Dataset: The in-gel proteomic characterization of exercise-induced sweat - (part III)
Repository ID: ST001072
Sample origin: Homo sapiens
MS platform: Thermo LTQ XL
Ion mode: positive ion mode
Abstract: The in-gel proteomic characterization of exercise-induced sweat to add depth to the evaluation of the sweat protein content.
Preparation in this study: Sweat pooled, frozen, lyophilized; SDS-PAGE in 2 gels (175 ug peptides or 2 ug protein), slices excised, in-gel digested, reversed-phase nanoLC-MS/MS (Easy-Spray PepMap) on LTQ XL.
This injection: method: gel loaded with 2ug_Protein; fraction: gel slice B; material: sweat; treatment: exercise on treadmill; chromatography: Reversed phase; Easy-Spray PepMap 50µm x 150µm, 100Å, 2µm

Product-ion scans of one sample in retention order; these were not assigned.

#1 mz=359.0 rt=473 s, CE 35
very strong [over 70%] at m/z 341.0.
medium [10 to 30%] at m/z 269.0 270.0 327.0.
weak [up to 10%] at m/z 265.0 267.4 268.0 271.1 285.9 287.1 288.1 340.4 342.3 343.1.

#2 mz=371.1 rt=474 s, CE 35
very strong [over 70%] at m/z 355.0.
weak [up to 10%] at m/z 129.1 147.0 241.0 259.1 281.2 282.1 283.1 353.0.

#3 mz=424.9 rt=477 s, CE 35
very strong [over 70%] at m/z 159.0.
medium [10 to 30%] at m/z 407.2.
weak [up to 10%] at m/z 309.9 311.0 329.8 331.0 333.1 339.1 348.5 353.2 365.5 383.8 397.0 406.0 407.9 409.3 410.3.

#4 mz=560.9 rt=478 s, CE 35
very strong [over 70%] at m/z 424.6 446.2 447.1 542.9.
strong [30 to 70%] at m/z 158.8 466.7.
medium [10 to 30%] at m/z 335.1 402.7 441.3 469.4 500.1 520.0 541.9 543.6 544.3.
weak [up to 10%] at m/z 267.3 316.8 343.2 440.1 449.2 465.3 526.2.

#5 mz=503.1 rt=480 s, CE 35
very strong [over 70%] at m/z 281.0.
medium [10 to 30%] at m/z 341.1 415.0.
weak [up to 10%] at m/z 221.1 248.9 265.0 297.8 298.9 358.4 389.0 409.0 484.8 486.0.

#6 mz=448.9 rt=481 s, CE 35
very strong [over 70%] at m/z 432.0.
strong [30 to 70%] at m/z 433.1.
medium [10 to 30%] at m/z 280.9 335.2 343.0 354.7 430.1 431.0.
weak [up to 10%] at m/z 158.9 258.3 279.0 313.1 334.6 336.2 344.2 350.2 351.9 388.2 406.9 421.3 434.8 441.4.

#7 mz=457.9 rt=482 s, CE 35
very strong [over 70%] at m/z 159.0.
strong [30 to 70%] at m/z 439.8 440.8.
medium [10 to 30%] at m/z 343.1 343.9 364.1 413.0 431.1 439.1.
weak [up to 10%] at m/z 191.3 238.0 271.3 287.4 312.1 328.3 354.9 360.9 361.8 363.1 404.5 430.5 445.7.

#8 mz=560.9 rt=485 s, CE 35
very strong [over 70%] at m/z 447.1 466.7 542.7.
strong [30 to 70%] at m/z 158.9 424.8 541.9.
medium [10 to 30%] at m/z 279.1 296.2 348.2 388.3 423.6 428.9 445.4 454.1 461.6 464.8 465.8 467.6 514.5 517.1 552.2.
weak [up to 10%] at m/z 533.5.

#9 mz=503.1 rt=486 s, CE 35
very strong [over 70%] at m/z 281.0.
medium [10 to 30%] at m/z 341.0 415.0.
weak [up to 10%] at m/z 221.0 249.0 265.0 281.7 298.2 298.9 324.9 367.1 389.1 409.0 472.0 484.8 486.0.

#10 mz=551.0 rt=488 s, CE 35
very strong [over 70%] at m/z 436.9 462.0 532.8.
strong [30 to 70%] at m/z 435.9 461.0 462.8 491.1 505.4 532.0 533.7.
medium [10 to 30%] at m/z 289.1 306.1 321.7 322.7 370.8 400.9 414.3 415.3 419.7 457.3 472.1 507.0.

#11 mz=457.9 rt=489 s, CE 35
very strong [over 70%] at m/z 159.0.
strong [30 to 70%] at m/z 343.9 364.0 439.4 440.2 441.0.
medium [10 to 30%] at m/z 322.1 362.1 414.0 416.7 428.0 437.0 448.8.
weak [up to 10%] at m/z 151.2 191.0 303.3 315.5 321.1 363.0 371.2 399.9 429.5.

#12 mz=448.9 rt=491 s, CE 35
very strong [over 70%] at m/z 432.1.
medium [10 to 30%] at m/z 159.0 334.9 343.1 344.2 354.5 355.2 430.0 431.0 433.2.
weak [up to 10%] at m/z 169.4 280.9 313.0 317.9 318.8 333.8 345.3 404.9 408.1 409.0 413.2 448.9.

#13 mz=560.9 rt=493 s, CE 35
very strong [over 70%] at m/z 425.1 467.0 542.7.
strong [30 to 70%] at m/z 158.8 446.2 447.0 541.8.
medium [10 to 30%] at m/z 251.2 389.3 442.5 464.5 466.2 472.0 490.2 528.7 544.0 549.3.
weak [up to 10%] at m/z 325.0 332.8 445.4 551.6 560.6.

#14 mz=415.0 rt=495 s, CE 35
very strong [over 70%] at m/z 327.0.
weak [up to 10%] at m/z 344.2 344.8 397.0 399.1.

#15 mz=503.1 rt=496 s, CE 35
very strong [over 70%] at m/z 281.1.
medium [10 to 30%] at m/z 221.1 341.1 415.0.
weak [up to 10%] at m/z 265.0 298.2 298.9 327.0 388.3 409.1 459.1 469.3 485.0 485.9.

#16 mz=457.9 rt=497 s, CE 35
very strong [over 70%] at m/z 158.9.
strong [30 to 70%] at m/z 440.0.
medium [10 to 30%] at m/z 322.3 342.9 343.8 363.1 363.9 422.3 438.9 440.7.
weak [up to 10%] at m/z 177.9 191.2 209.1 219.2 321.2 345.2 393.0 398.7 402.2 416.0 437.8 441.4.

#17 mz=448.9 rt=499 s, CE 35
very strong [over 70%] at m/z 432.0.
strong [30 to 70%] at m/z 430.3 431.3 433.1.
medium [10 to 30%] at m/z 159.0 281.0 334.0 335.1 344.0 354.3.
weak [up to 10%] at m/z 224.1 313.4 336.4 342.9 352.6 355.2 377.3 401.9 405.8 415.2 416.9 429.2.

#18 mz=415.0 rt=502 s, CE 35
very strong [over 70%] at m/z 327.0.
weak [up to 10%] at m/z 301.0 344.2 344.9 396.3 396.9 397.9 399.1.

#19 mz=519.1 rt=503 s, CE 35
very strong [over 70%] at m/z 281.1.
strong [30 to 70%] at m/z 503.0.
medium [10 to 30%] at m/z 405.0 415.0 425.1 500.9 518.9.
weak [up to 10%] at m/z 221.0 253.2 299.1 376.3 383.1 425.8 428.8 432.1 487.5 488.6 490.2 490.9 498.3 500.0 501.9.

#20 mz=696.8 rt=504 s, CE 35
very strong [over 70%] at m/z 560.8.
weak [up to 10%] at m/z 390.1 404.3 405.4 414.6 565.2 582.2 583.0 602.8 603.5 609.1 624.5 646.4 653.3 661.5 677.9 678.7 679.7 686.6 688.1.

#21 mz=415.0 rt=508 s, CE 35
very strong [over 70%] at m/z 327.1.
weak [up to 10%] at m/z 300.9 326.5 344.6 396.7 397.9 399.1.

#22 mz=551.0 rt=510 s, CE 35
very strong [over 70%] at m/z 532.9.
strong [30 to 70%] at m/z 436.0 437.0 456.8 461.1 462.0 463.0 532.1.
medium [10 to 30%] at m/z 376.9 405.3 414.9 454.2 456.2 489.5 497.3 515.0 517.2 520.9 534.9.
weak [up to 10%] at m/z 401.0 452.4 457.6.

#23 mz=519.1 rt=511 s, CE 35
very strong [over 70%] at m/z 281.0.
strong [30 to 70%] at m/z 503.1.
medium [10 to 30%] at m/z 298.2 405.0 424.3 500.9 502.5 510.6.
weak [up to 10%] at m/z 221.1 222.8 249.1 250.4 282.8 298.8 404.2 415.0 425.2 426.0 489.7 499.4 501.6 518.9.

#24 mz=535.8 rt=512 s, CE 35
very strong [over 70%] at m/z 421.9.
medium [10 to 30%] at m/z 439.8 516.6 519.2.
weak [up to 10%] at m/z 237.2 392.9 398.9 399.9 403.0 438.9 440.5 441.1 446.9 494.5 502.9 513.8 515.0 517.6 518.5 520.1 521.0 527.4.

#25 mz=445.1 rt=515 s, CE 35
very strong [over 70%] at m/z 429.1.
medium [10 to 30%] at m/z 341.1.
weak [up to 10%] at m/z 330.9 358.5 427.0.

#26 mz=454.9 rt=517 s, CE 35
very strong [over 70%] at m/z 437.2.
strong [30 to 70%] at m/z 340.9 360.7 436.3.
medium [10 to 30%] at m/z 282.8 299.2 317.8 318.9 340.1 361.5 406.1 438.2 455.3.
weak [up to 10%] at m/z 159.1 159.8 246.8 303.9 398.8 410.9 411.8 419.3 428.2.

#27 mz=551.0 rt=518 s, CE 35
very strong [over 70%] at m/z 437.1 462.2.
strong [30 to 70%] at m/z 305.5 436.3 453.8 532.4.
medium [10 to 30%] at m/z 282.0 309.7 322.5 371.0 392.3 419.2 463.4 469.4 503.0 508.8 516.4 533.7.
weak [up to 10%] at m/z 415.1 452.7 461.2 501.0.

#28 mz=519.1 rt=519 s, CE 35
very strong [over 70%] at m/z 281.1.
strong [30 to 70%] at m/z 502.9.
medium [10 to 30%] at m/z 298.6 405.0 440.4 501.4.
weak [up to 10%] at m/z 221.3 340.7 341.5 382.3 383.1 387.1 415.0 422.2 422.9 424.9 429.1 450.1 474.9 500.4 504.0 519.2.

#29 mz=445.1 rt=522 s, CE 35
very strong [over 70%] at m/z 429.1.
medium [10 to 30%] at m/z 341.0.
weak [up to 10%] at m/z 309.1 331.0 351.1 358.1 426.9.

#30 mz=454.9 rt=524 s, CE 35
very strong [over 70%] at m/z 341.1 436.3 437.1.
medium [10 to 30%] at m/z 149.2 340.1 343.0 358.7 361.0 366.7 368.4 398.6 409.3 410.0 418.3 419.1 420.4 421.1 427.0 434.2 435.0 438.0 454.8.

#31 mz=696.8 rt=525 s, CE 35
very strong [over 70%] at m/z 560.9.
weak [up to 10%] at m/z 405.3 406.4 492.0 527.2 564.9 565.8 582.3 583.1 594.7 603.2 604.1 636.5 660.2 664.8 678.8 679.8.

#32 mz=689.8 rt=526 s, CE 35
very strong [over 70%] at m/z 574.9 576.0.
strong [30 to 70%] at m/z 312.5 554.1 593.7 595.3 671.4 672.1.
medium [10 to 30%] at m/z 411.9 487.8 499.4 530.4 543.3 561.1 584.5 596.1 673.0.
weak [up to 10%] at m/z 270.7 492.2 532.7 653.2.

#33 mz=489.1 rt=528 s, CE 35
very strong [over 70%] at m/z 401.1.
weak [up to 10%] at m/z 374.7 394.8 416.8 418.0 418.8 425.5 470.8 471.8.

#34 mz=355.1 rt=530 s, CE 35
very strong [over 70%] at m/z 267.0.
medium [10 to 30%] at m/z 284.9.
weak [up to 10%] at m/z 269.0 339.0.

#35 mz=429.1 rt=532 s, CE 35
very strong [over 70%] at m/z 341.0.
weak [up to 10%] at m/z 208.9 293.1 314.8 318.9 357.7 358.6.

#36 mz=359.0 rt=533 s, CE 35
very strong [over 70%] at m/z 341.0.
medium [10 to 30%] at m/z 269.0 270.1 271.1 327.1.
weak [up to 10%] at m/z 265.0 266.9 268.1 286.0 286.9 288.0 288.9 342.0 343.1.

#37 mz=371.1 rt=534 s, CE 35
very strong [over 70%] at m/z 355.0.
weak [up to 10%] at m/z 129.0 147.0 259.0 282.2 283.2 352.8.

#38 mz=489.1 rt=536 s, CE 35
very strong [over 70%] at m/z 401.1.
weak [up to 10%] at m/z 349.3 374.9 394.7 415.2 417.2 418.1 471.1 472.1.

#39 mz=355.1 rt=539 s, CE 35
very strong [over 70%] at m/z 267.0.
medium [10 to 30%] at m/z 284.8.
weak [up to 10%] at m/z 269.0 339.0.

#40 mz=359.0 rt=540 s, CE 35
very strong [over 70%] at m/z 341.0.
strong [30 to 70%] at m/z 270.0.
medium [10 to 30%] at m/z 268.0 269.0 271.0 327.0.
weak [up to 10%] at m/z 265.0 282.9 285.8 287.0 288.0 289.2 342.0 343.1 344.2 345.1 356.4.

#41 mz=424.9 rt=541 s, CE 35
very strong [over 70%] at m/z 158.9.
medium [10 to 30%] at m/z 407.0.
weak [up to 10%] at m/z 310.2 311.1 330.0 330.9 332.9 364.0 365.9 381.2 384.0 405.6 408.1 425.1.

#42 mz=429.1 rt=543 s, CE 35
very strong [over 70%] at m/z 341.0.
weak [up to 10%] at m/z 208.9 319.0 357.6 358.6.

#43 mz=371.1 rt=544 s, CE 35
very strong [over 70%] at m/z 355.0.
weak [up to 10%] at m/z 129.1 147.0 240.7 259.0 281.0 282.1 283.0 352.8.

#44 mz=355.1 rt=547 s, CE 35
very strong [over 70%] at m/z 267.0.
medium [10 to 30%] at m/z 284.8.
weak [up to 10%] at m/z 269.1 339.1.

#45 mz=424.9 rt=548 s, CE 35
very strong [over 70%] at m/z 158.9.
medium [10 to 30%] at m/z 330.9 406.9.
weak [up to 10%] at m/z 288.1 293.2 307.1 310.0 311.0 328.0 330.0 348.9 361.0 383.8 405.9 407.7 424.6.

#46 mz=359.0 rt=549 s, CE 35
very strong [over 70%] at m/z 341.0.
medium [10 to 30%] at m/z 268.1 269.1 270.0.
weak [up to 10%] at m/z 265.1 267.0 271.0 285.1 287.0 287.9 288.9 323.2 327.1 342.3 343.1.

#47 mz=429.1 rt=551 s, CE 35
very strong [over 70%] at m/z 341.1.
weak [up to 10%] at m/z 208.9 293.2 314.9 318.9 357.7 358.6 410.9.

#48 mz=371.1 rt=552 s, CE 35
very strong [over 70%] at m/z 355.0.
weak [up to 10%] at m/z 129.1 147.1 240.9 258.9 282.1 283.1 353.0.

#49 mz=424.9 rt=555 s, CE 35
very strong [over 70%] at m/z 158.9.
medium [10 to 30%] at m/z 406.9.
weak [up to 10%] at m/z 205.7 237.0 310.8 330.1 331.1 380.2 401.6 406.1 407.5.

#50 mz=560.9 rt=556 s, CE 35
very strong [over 70%] at m/z 425.0 466.6 543.2.
strong [30 to 70%] at m/z 446.2 542.2.
medium [10 to 30%] at m/z 159.2 326.2 362.1 424.2 433.6 447.1 465.5 487.0 518.5 525.6 544.1.
weak [up to 10%] at m/z 390.2 432.4 499.2 501.1 514.0 530.9.

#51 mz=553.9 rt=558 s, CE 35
very strong [over 70%] at m/z 535.8.
strong [30 to 70%] at m/z 159.1 440.0 534.9.
medium [10 to 30%] at m/z 417.3 435.0 458.4 459.2 478.5 511.7 533.6 536.6.
weak [up to 10%] at m/z 347.1 418.1 421.8 427.8 438.5 439.2 443.2 455.3 460.9 468.1.

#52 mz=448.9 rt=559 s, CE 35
very strong [over 70%] at m/z 432.0.
medium [10 to 30%] at m/z 159.1 335.1 430.6 433.0.
weak [up to 10%] at m/z 334.0 336.9 342.9 344.1 345.1 352.5 354.1 354.9 355.7 361.1 378.9 384.9 389.3 391.2 405.3 408.0 418.8.

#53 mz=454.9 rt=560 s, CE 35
very strong [over 70%] at m/z 436.7 437.7.
strong [30 to 70%] at m/z 319.3 435.8.
medium [10 to 30%] at m/z 291.9 311.1 321.1 340.0 340.9 361.0 363.1 365.1 414.0 419.1.
weak [up to 10%] at m/z 169.5 273.8 327.4 359.8 364.5 397.5 423.0 432.2.

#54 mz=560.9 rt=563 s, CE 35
very strong [over 70%] at m/z 466.8 542.2 543.2.
strong [30 to 70%] at m/z 424.9 446.0 503.9.
medium [10 to 30%] at m/z 159.2 293.2 467.5 493.3 497.4 518.3 524.0 528.5.
weak [up to 10%] at m/z 333.3 360.2 423.8 441.8 464.3 471.7 517.0 527.1.

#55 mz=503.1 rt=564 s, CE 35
very strong [over 70%] at m/z 281.1.
medium [10 to 30%] at m/z 341.0 415.1.
weak [up to 10%] at m/z 221.0 265.1 297.4 298.8 327.0 388.8 409.3 484.9 486.0.

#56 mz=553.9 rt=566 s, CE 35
very strong [over 70%] at m/z 424.9.
strong [30 to 70%] at m/z 440.8 441.9 537.1.
medium [10 to 30%] at m/z 313.7 359.2 419.1 458.3 461.4 462.1 478.6 497.1 529.7 539.0 547.9.
weak [up to 10%] at m/z 273.2 325.0 417.7 439.5 442.9 533.7 538.2.

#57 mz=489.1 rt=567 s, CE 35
very strong [over 70%] at m/z 401.2.
medium [10 to 30%] at m/z 400.5 470.9.
weak [up to 10%] at m/z 352.9 375.0 417.0 418.7 458.5 472.3.

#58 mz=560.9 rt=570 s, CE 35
very strong [over 70%] at m/z 447.0 467.0.
strong [30 to 70%] at m/z 423.4 424.6 425.2 542.5 543.6.
medium [10 to 30%] at m/z 158.9 295.2 446.2 449.2 461.2 464.5 465.7 511.3 524.4 526.0 529.1 535.9.
weak [up to 10%] at m/z 164.9 434.0 463.9.

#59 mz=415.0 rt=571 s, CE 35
very strong [over 70%] at m/z 327.0.
weak [up to 10%] at m/z 300.9 344.1 344.9 396.7 398.0 399.0.

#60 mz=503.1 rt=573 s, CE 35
very strong [over 70%] at m/z 281.1.
medium [10 to 30%] at m/z 341.1 415.0.
weak [up to 10%] at m/z 221.1 249.1 265.1 297.9 298.6 358.6 388.8 409.0 485.1.

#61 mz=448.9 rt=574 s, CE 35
very strong [over 70%] at m/z 432.0.
strong [30 to 70%] at m/z 430.7.
medium [10 to 30%] at m/z 355.0 428.3 433.0.
weak [up to 10%] at m/z 129.1 159.0 290.8 302.2 312.5 313.2 333.9 334.8 343.1 344.1 351.7 353.0 353.8 361.1 403.2 404.6 413.4.

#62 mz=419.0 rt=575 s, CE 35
very strong [over 70%] at m/z 401.0.
strong [30 to 70%] at m/z 324.8 402.9.
medium [10 to 30%] at m/z 304.9 327.9 329.2 330.0 331.1.
weak [up to 10%] at m/z 316.1 341.8 342.8 347.8 373.3 384.2 387.0 401.9 419.0.

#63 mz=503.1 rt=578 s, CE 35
very strong [over 70%] at m/z 281.0.
strong [30 to 70%] at m/z 415.0.
medium [10 to 30%] at m/z 341.1.
weak [up to 10%] at m/z 221.2 249.1 265.1 281.6 298.2 299.0 326.9 409.1 484.8.
